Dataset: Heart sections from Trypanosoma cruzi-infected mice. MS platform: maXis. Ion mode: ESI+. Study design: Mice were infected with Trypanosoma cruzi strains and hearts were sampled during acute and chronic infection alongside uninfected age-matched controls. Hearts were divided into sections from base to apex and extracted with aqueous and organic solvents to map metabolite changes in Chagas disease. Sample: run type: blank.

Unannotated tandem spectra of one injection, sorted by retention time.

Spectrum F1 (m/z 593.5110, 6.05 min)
82.0666 / 2; 87.0639 / 1; 98.9829 / 2; 99.0824 / 1; 133.1019 / 1; 134.0935 / 2; 155.0815 / 1; 197.2038 / 2; 198.1919 / 2; 199.0822 / 1; 261.2582 / 1; 264.2702 / 2; 283.2671 / 3; 284.2681 / 3; 285.2685 / 2; 286.0934 / 1; 298.2843 / 2; 305.2521 / 2; 311.3040 / 3; 324.3213 / 2; 331.9933 / 1; 338.3492 / 1; 381.1212 / 1; 423.3270 / 1; 470.6783 / 2; 486.8608 / 1; 507.4203 / 6; 508.4110 / 2; 508.4435 / 2; 590.4396 / 3; 590.5287 / 2; 590.5491 / 2; 591.3268 / 1; 591.4950 / 30; 591.5712 / 3; 593.5120 / 100

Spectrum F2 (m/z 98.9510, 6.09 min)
80.9403 / 63; 94.5072 / 24; 97.0111 / 100; 98.9547 / 20

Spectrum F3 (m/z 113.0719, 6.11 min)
83.0632 / 20; 88.9406 / 7; 89.0003 / 20; 95.9534 / 13; 98.0100 / 100; 99.0139 / 11; 107.0132 / 79; 113.0739 / 19

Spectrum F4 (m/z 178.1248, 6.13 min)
91.0557 / 100; 96.0665 / 7; 97.9653 / 4; 99.0271 / 4; 118.0610 / 6; 119.0501 / 54; 120.0537 / 3; 121.0305 / 4; 123.0847 / 3; 133.1021 / 4; 135.0950 / 8; 165.1446 / 7; 169.0466 / 6; 178.1243 / 27

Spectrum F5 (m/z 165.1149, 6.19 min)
83.0647 / 13; 84.0415 / 5; 88.0744 / 5; 102.9450 / 5; 104.9526 / 4; 105.0473 / 6; 107.0622 / 22; 108.0673 / 8; 109.0737 / 5; 110.0577 / 5; 118.9658 / 5; 121.9699 / 5; 122.0835 / 5; 122.9418 / 6; 123.0935 / 4; 124.0881 / 100; 125.0917 / 5; 126.9862 / 2; 129.9721 / 6; 132.9635 / 6; 133.9716 / 5; 142.9741 / 5; 151.1252 / 5; 165.1165 / 7

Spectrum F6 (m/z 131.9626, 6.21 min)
74.9380 / 3; 80.9417 / 7; 88.0079 / 6; 91.9066 / 2; 92.9490 / 4; 97.0117 / 17; 98.0082 / 5; 98.9479 / 2; 103.9475 / 2; 106.0172 / 13; 107.0141 / 6; 115.9644 / 7; 116.9739 / 3; 121.9673 / 100; 122.9707 / 2; 123.9656 / 5; 131.9632 / 8

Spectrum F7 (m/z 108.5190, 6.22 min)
77.9999 / 8; 84.0046 / 5; 86.0078 / 18; 87.0053 / 92; 90.9481 / 13; 93.0087 / 3; 95.0131 / 24; 96.0108 / 100; 97.0119 / 11; 99.9486 / 7; 100.9433 / 2; 105.0159 / 15; 106.0158 / 17; 106.9635 / 4; 107.0140 / 7

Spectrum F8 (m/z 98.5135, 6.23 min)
78.0008 / 3; 83.0864 / 2; 85.0640 / 2; 86.0082 / 2; 87.0057 / 52; 88.0063 / 24; 90.9490 / 35; 91.9481 / 3; 92.9491 / 10; 93.9567 / 4; 95.0119 / 3; 95.0950 / 4; 96.0102 / 80; 97.0108 / 100

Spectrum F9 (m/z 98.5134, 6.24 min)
74.9381 / 10; 77.9996 / 3; 84.0037 / 5; 86.0081 / 3; 87.0055 / 83; 88.0063 / 13; 90.9484 / 60; 91.9492 / 4; 92.9486 / 8; 93.0106 / 6; 94.0075 / 3; 95.0119 / 10; 96.0105 / 100; 97.0111 / 73

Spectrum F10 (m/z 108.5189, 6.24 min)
78.0005 / 3; 84.0029 / 3; 86.0075 / 11; 87.0054 / 91; 90.9485 / 8; 93.0101 / 3; 95.0131 / 11; 96.0107 / 100; 97.0116 / 4; 98.9523 / 2; 99.9488 / 5; 104.0183 / 2; 105.0162 / 13; 106.0162 / 3; 106.9624 / 2

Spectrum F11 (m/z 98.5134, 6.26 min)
74.9384 / 3; 84.0042 / 5; 86.0065 / 4; 87.0055 / 86; 88.0056 / 10; 88.9528 / 4; 90.9486 / 53; 92.9487 / 10; 93.0094 / 6; 94.0076 / 3; 95.0121 / 5; 96.0107 / 100; 97.0107 / 56

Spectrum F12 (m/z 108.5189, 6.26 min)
84.0048 / 6; 86.0071 / 12; 87.0058 / 96; 90.9485 / 9; 95.0128 / 13; 96.0107 / 100; 99.9483 / 8; 105.0157 / 14

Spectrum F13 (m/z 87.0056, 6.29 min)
74.9380 / 100; 75.4968 / 28; 79.4945 / 24; 81.7410 / 11; 82.5049 / 24; 83.5023 / 9; 84.0002 / 22; 84.5013 / 22; 87.0057 / 84

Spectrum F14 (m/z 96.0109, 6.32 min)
84.9286 / 36; 86.0089 / 77; 88.9510 / 16; 90.9491 / 48; 93.0040 / 100

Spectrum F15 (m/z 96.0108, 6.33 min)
82.9321 / 7; 84.9284 / 38; 86.0097 / 29; 87.0044 / 11; 88.9515 / 6; 90.9482 / 26; 92.9489 / 10; 93.0008 / 100; 96.0108 / 18

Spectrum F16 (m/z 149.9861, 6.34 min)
80.9332 / 31; 81.0720 / 11; 82.0733 / 15; 82.9301 / 28; 82.9493 / 23; 90.9481 / 54; 91.9040 / 9; 92.9021 / 12; 93.0546 / 16; 98.9421 / 45; 100.9370 / 23; 100.9565 / 13; 102.9309 / 12; 103.9531 / 20; 105.9641 / 100; 106.9662 / 12; 107.9419 / 23; 109.9410 / 29; 110.0601 / 14; 113.9617 / 20; 116.9518 / 14; 117.9410 / 18; 120.9535 / 13; 121.0361 / 20; 125.9553 / 43; 125.9825 / 15; 126.9373 / 13; 126.9700 / 15; 128.9319 / 24; 130.9595 / 31; 132.0333 / 15; 139.9682 / 18; 140.9541 / 28; 141.9695 / 15; 144.9486 / 37; 147.9390 / 11

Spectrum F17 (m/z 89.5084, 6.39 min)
74.9391 / 3; 77.9994 / 4; 81.9382 / 3; 84.0059 / 14; 86.0061 / 6; 87.0053 / 100; 88.0040 / 9

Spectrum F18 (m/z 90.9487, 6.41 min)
85.0023 / 20; 87.0058 / 51; 88.0056 / 70; 88.0258 / 20; 88.0985 / 19; 90.9477 / 100

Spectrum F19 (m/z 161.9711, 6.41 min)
80.9344 / 8; 81.0699 / 11; 87.9360 / 6; 88.9475 / 7; 90.9471 / 6; 91.9488 / 8; 100.9925 / 10; 102.9667 / 13; 103.9562 / 8; 105.9379 / 12; 105.9660 / 7; 106.9346 / 10; 108.9595 / 9; 109.9534 / 10; 109.9686 / 11; 111.9687 / 11; 113.9648 / 16; 115.9777 / 13; 116.9731 / 100; 117.9671 / 5; 117.9893 / 11; 120.9574 / 14; 121.9584 / 13; 125.9698 / 6; 128.9546 / 8; 130.9451 / 12; 130.9775 / 7; 134.9561 / 10; 135.9933 / 8; 147.9923 / 7; 148.9563 / 6; 150.9671 / 13; 152.9702 / 11

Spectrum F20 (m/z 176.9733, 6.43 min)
75.9455 / 12; 80.9325 / 9; 83.9519 / 10; 84.9315 / 8; 88.9674 / 11; 90.9511 / 27; 91.0560 / 100; 92.0588 / 10; 92.9466 / 8; 97.0699 / 12; 97.9717 / 10; 108.9589 / 17; 110.9138 / 9; 110.9698 / 9; 112.9111 / 12; 112.9524 / 6; 113.9599 / 8; 118.9682 / 9; 119.0508 / 45; 119.9708 / 8; 128.9596 / 10; 129.9526 / 6; 130.9228 / 5; 131.9776 / 21; 133.0713 / 9; 135.9298 / 10; 135.9446 / 10; 139.0368 / 10; 142.9654 / 9; 148.0889 / 16; 149.9811 / 9; 155.9769 / 8; 159.9695 / 12; 171.9525 / 10; 172.0988 / 9; 172.9913 / 8

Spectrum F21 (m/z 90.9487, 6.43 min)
75.9376 / 25; 75.9982 / 22; 80.9324 / 23; 85.0029 / 66; 86.0017 / 21; 87.0055 / 27; 88.0059 / 62; 90.9491 / 100

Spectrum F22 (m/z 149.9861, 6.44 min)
80.9330 / 11; 81.9377 / 16; 82.9303 / 39; 83.0127 / 11; 84.9448 / 24; 85.9468 / 32; 88.9521 / 11; 90.9036 / 17; 94.0424 / 26; 95.0516 / 17; 96.9356 / 12; 98.9442 / 100; 103.9564 / 27; 105.0033 / 11; 105.9641 / 25; 107.0724 / 12; 107.9437 / 61; 108.9121 / 14; 109.9390 / 12; 110.9753 / 12; 117.0159 / 13; 120.9099 / 13; 121.9627 / 20; 123.0168 / 20; 123.9610 / 17; 125.9549 / 20; 126.9350 / 24; 127.9533 / 18; 127.9774 / 14; 130.9594 / 19; 131.9290 / 11; 139.9827 / 12; 140.9528 / 20; 140.9757 / 11; 144.9482 / 12; 146.0350 / 13

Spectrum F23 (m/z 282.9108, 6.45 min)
84.9598 / 15; 90.9486 / 54; 102.9694 / 11; 108.9587 / 69; 109.0585 / 11; 113.9664 / 31; 116.9732 / 10; 125.0120 / 14; 146.1022 / 10; 150.9712 / 10; 152.0614 / 11; 172.8633 / 10; 174.8757 / 10; 176.9369 / 10; 188.8574 / 12; 190.8688 / 18; 192.8892 / 12; 200.0114 / 10; 206.8704 / 23; 208.8853 / 36; 209.8852 / 20; 210.8934 / 11; 213.8881 / 14; 225.8874 / 13; 226.8939 / 100; 227.8982 / 36; 228.9147 / 11; 231.9009 / 50; 235.1779 / 10; 236.8792 / 37; 241.8802 / 16; 242.8925 / 14; 244.9009 / 17; 249.9128 / 17; 253.0526 / 13; 259.8977 / 47

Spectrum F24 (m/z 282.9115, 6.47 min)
84.9613 / 13; 90.9471 / 47; 103.0572 / 10; 108.9581 / 22; 113.9649 / 11; 116.9669 / 9; 129.9820 / 19; 152.9987 / 18; 155.9830 / 9; 165.0044 / 10; 167.0071 / 11; 173.0955 / 10; 184.9031 / 10; 185.1418 / 14; 190.8746 / 20; 208.8840 / 88; 209.8938 / 42; 210.9010 / 18; 218.8686 / 26; 224.8782 / 16; 224.9041 / 18; 226.8958 / 100; 227.8971 / 29; 228.8739 / 11; 228.8996 / 10; 228.9217 / 10; 230.8823 / 11; 231.8996 / 24; 234.8870 / 10; 235.8851 / 12; 236.8807 / 61; 237.8803 / 14; 241.8838 / 19; 244.9084 / 9; 250.9213 / 9; 260.9155 / 10

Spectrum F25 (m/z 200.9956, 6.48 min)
83.9319 / 13; 84.9614 / 15; 87.0346 / 15; 89.9403 / 14; 90.9488 / 100; 102.9485 / 22; 107.9491 / 22; 108.9620 / 39; 113.9609 / 17; 114.9529 / 20; 114.9742 / 44; 115.9607 / 24; 115.9795 / 39; 116.9804 / 16; 124.9461 / 16; 125.0054 / 13; 127.9803 / 16; 131.9758 / 66; 132.9601 / 68; 133.9672 / 22; 133.9871 / 17; 135.9471 / 36; 146.9590 / 40; 149.9877 / 56; 150.9670 / 19; 150.9911 / 18; 151.9694 / 20; 153.9597 / 34; 155.9774 / 29; 157.0170 / 13; 158.9705 / 14; 159.9657 / 14; 165.0460 / 14; 167.9500 / 15; 177.9613 / 22; 178.9530 / 13

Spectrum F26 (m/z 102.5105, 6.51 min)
74.9423 / 9; 74.9762 / 6; 77.0182 / 7; 79.0197 / 38; 80.9337 / 14; 82.0161 / 7; 84.9301 / 8; 84.9634 / 5; 88.0239 / 100; 89.0284 / 8; 91.0021 / 28; 91.9508 / 6; 92.0007 / 32; 97.0299 / 74; 98.9426 / 7; 99.0073 / 7; 100.0086 / 24; 100.0794 / 8

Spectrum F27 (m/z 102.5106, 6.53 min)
75.0106 / 11; 75.9443 / 6; 77.0172 / 21; 78.9997 / 9; 79.0189 / 21; 80.9309 / 23; 84.9561 / 9; 86.0224 / 27; 88.0229 / 100; 89.0276 / 13; 89.9351 / 8; 91.0036 / 48; 92.0009 / 28; 96.9952 / 9; 97.0294 / 77; 98.0328 / 7; 98.9418 / 9; 99.0041 / 10; 99.0246 / 9; 100.0079 / 52

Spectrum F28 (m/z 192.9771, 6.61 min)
82.9290 / 6; 85.9458 / 4; 90.9497 / 4; 95.0502 / 6; 105.9627 / 5; 107.0015 / 4; 107.0483 / 16; 107.9591 / 20; 109.9598 / 12; 111.9682 / 6; 116.9640 / 5; 119.0396 / 6; 120.0825 / 5; 120.9490 / 5; 121.0027 / 6; 121.0252 / 5; 121.9655 / 4; 122.9656 / 4; 123.9654 / 100; 133.9660 / 7; 135.0458 / 33; 138.9657 / 4; 146.9856 / 5; 148.9462 / 6; 150.9576 / 7; 151.9580 / 5; 152.9855 / 5; 161.0556 / 5; 164.9655 / 5; 169.9597 / 7; 170.9587 / 5; 171.0316 / 5; 182.9210 / 5; 188.0991 / 6; 188.9279 / 6; 188.9652 / 5

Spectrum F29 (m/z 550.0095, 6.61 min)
84.0839 / 28; 90.9479 / 48; 108.9625 / 34; 115.9627 / 40; 117.0689 / 20; 117.9883 / 17; 118.9650 / 20; 118.9814 / 19; 133.9728 / 100; 139.1342 / 20; 143.0890 / 19; 151.9797 / 50; 155.9970 / 17; 164.9134 / 20; 164.9955 / 17; 182.9998 / 18; 188.9212 / 18; 196.8972 / 19; 208.9865 / 18; 228.9250 / 19; 243.9439 / 30; 247.9379 / 84; 249.9017 / 29; 250.9195 / 25; 256.9358 / 24; 271.0925 / 23; 276.9160 / 20; 330.9710 / 18; 331.9663 / 18; 378.8015 / 18; 408.7560 / 17; 431.2609 / 18; 433.9595 / 25; 444.8524 / 21; 447.8700 / 18; 453.9501 / 40

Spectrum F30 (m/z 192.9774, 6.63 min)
79.0588 / 13; 87.0466 / 11; 88.0175 / 9; 105.0355 / 11; 105.0715 / 9; 106.9845 / 13; 107.0008 / 10; 107.0513 / 14; 107.9603 / 62; 108.9604 / 8; 118.0779 / 8; 118.9404 / 9; 119.9522 / 11; 120.9595 / 9; 121.9677 / 9; 123.0084 / 9; 123.9660 / 100; 128.0201 / 15; 128.9379 / 9; 128.9989 / 9; 129.0759 / 10; 130.9319 / 9; 133.9654 / 18; 135.0435 / 51; 136.9543 / 9; 141.9711 / 9; 145.9767 / 8; 146.9748 / 15; 151.9507 / 13; 151.9752 / 10; 152.9502 / 8; 163.0282 / 9; 164.9676 / 22; 180.9121 / 10; 187.9625 / 10; 187.9940 / 9
